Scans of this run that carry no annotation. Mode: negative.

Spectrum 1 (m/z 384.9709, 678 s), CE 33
89.090/4%
168.989/26%
201.070/22%
202.079/100%
203.087/51%

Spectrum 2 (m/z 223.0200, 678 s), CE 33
59.014/23%
74.991/5%
78.919/6%
80.917/4%
141.017/21%
201.071/28%
202.058/2%
202.079/100%
203.086/59%

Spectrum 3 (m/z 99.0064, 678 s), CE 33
59.014/100%
70.056/2%
87.074/2%
99.008/10%

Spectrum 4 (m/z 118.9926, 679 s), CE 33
60.975/10%
61.988/4%
65.015/4%
66.010/7%
76.970/100%
92.012/4%
94.981/58%
101.006/6%
117.002/5%
118.994/24%

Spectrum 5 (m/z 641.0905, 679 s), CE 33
94.997/27%
105.018/5%
124.957/4%
155.016/4%
173.026/9%
201.071/32%
202.079/100%
203.087/54%
543.055/40%
561.066/4%
635.302/4%
641.090/7%

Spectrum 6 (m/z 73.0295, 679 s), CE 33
53.633/3%
64.462/3%
67.906/3%
73.030/100%

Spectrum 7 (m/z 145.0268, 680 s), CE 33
61.988/18%
66.010/20%
90.047/14%
145.027/100%

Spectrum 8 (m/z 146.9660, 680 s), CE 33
61.988/100%
146.966/13%

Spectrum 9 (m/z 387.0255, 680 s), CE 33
56.958/3%
59.014/24%
93.999/3%
141.017/26%
201.071/29%
202.079/100%
203.086/49%
223.020/6%
269.993/3%
305.023/6%

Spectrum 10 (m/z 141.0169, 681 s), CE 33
59.014/100%
141.017/10%

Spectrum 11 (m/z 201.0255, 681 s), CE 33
59.014/100%
78.959/3%
157.036/4%
159.015/3%
201.025/56%

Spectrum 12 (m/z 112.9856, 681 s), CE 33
68.996/100%
112.986/31%

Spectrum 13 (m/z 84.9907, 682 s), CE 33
57.994/5%
78.873/2%
84.991/100%

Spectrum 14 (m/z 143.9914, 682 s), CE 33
61.988/100%
74.899/2%
96.039/1%
99.926/3%
100.076/2%
112.937/2%
117.021/4%
143.992/3%

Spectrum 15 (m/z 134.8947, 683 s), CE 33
66.010/31%
92.025/3%
93.021/14%
99.926/5%
102.134/2%
108.032/20%
128.142/2%
134.895/100%

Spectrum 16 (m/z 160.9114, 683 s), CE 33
53.018/7%
66.010/14%
119.025/8%
134.034/9%
145.027/38%
160.912/100%

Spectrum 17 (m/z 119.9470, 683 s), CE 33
61.988/36%
66.010/12%
93.021/100%
119.947/7%

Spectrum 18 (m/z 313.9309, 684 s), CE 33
61.988/100%
201.071/26%
202.054/4%
202.079/99%
203.087/48%

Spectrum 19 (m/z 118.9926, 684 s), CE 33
60.975/9%
61.989/4%
66.010/6%
76.970/100%
84.865/3%
94.123/3%
94.981/57%
98.903/3%
101.006/9%
117.001/5%
118.994/31%

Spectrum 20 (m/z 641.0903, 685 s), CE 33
62.058/5%
94.997/22%
105.019/4%
173.026/7%
201.071/26%
202.079/100%
202.101/7%
203.050/4%
203.087/47%
543.057/41%
641.093/11%

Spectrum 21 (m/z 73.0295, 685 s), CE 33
54.927/3%
57.581/2%
60.673/2%
62.531/3%
65.699/3%
73.030/100%

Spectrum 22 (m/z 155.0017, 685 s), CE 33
54.042/48%
59.014/100%
102.893/55%

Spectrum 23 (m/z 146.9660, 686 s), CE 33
61.988/100%
146.966/12%

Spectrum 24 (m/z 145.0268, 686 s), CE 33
61.989/8%
64.994/5%
66.010/10%
71.051/6%
116.113/4%
117.021/5%
145.027/100%

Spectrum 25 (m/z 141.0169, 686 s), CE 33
59.014/100%
141.017/10%

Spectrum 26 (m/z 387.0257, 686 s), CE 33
59.014/35%
141.017/52%
201.072/20%
202.079/100%
202.101/7%
203.086/62%
223.019/10%
256.195/4%
270.003/4%
305.025/14%
318.672/4%

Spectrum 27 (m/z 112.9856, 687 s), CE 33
68.996/100%
112.986/31%

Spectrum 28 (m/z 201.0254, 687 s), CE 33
59.014/100%
70.086/3%
78.960/3%
86.020/3%
128.031/3%
128.958/3%
157.036/5%
159.015/7%
201.026/62%

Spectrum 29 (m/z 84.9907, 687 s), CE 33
57.994/10%
62.856/4%
84.991/100%

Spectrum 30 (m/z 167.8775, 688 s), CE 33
115.884/15%
149.973/30%
167.877/100%

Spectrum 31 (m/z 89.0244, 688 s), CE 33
59.014/3%
89.024/100%

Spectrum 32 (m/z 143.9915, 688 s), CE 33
61.988/100%
103.980/2%
117.021/3%
143.992/3%

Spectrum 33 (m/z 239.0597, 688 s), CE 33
59.014/3%
74.991/6%
91.022/5%
149.010/4%
201.071/13%
202.079/64%
203.088/35%
223.000/5%
223.028/100%
233.940/3%
239.062/11%

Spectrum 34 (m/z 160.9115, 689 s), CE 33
50.064/9%
66.010/17%
116.918/13%
145.027/42%
160.912/100%

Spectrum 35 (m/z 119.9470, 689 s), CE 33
61.988/48%
66.010/13%
77.970/4%
93.021/100%
119.947/7%

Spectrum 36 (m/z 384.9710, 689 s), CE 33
59.014/4%
89.930/3%
143.996/4%
168.989/45%
201.071/17%
202.079/100%
203.086/62%

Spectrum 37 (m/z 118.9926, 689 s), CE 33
60.975/10%
61.989/3%
66.010/13%
76.970/100%
92.013/8%
92.025/3%
93.021/2%
94.981/18%
101.006/12%
101.924/2%
117.002/6%
118.994/16%

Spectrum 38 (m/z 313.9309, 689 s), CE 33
61.988/100%
105.851/3%
201.072/14%
202.079/99%
203.086/50%
268.785/3%

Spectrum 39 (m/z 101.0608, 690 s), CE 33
57.035/18%
101.061/100%

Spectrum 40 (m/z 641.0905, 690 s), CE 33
62.903/3%
75.873/3%
94.997/25%
96.993/6%
173.025/4%
197.067/3%
201.072/18%
202.079/100%
203.087/58%
459.345/3%
467.930/3%
543.054/34%
568.294/3%
595.107/4%
641.091/10%

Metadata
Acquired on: Thermo Orbitrap Exploris 120
Run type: pooled QC
Run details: chromatography: HILIC; ACQUITY UPLC BEH Amide (150 x 2.1 mm, 1.7 μm); material: Colon
Project: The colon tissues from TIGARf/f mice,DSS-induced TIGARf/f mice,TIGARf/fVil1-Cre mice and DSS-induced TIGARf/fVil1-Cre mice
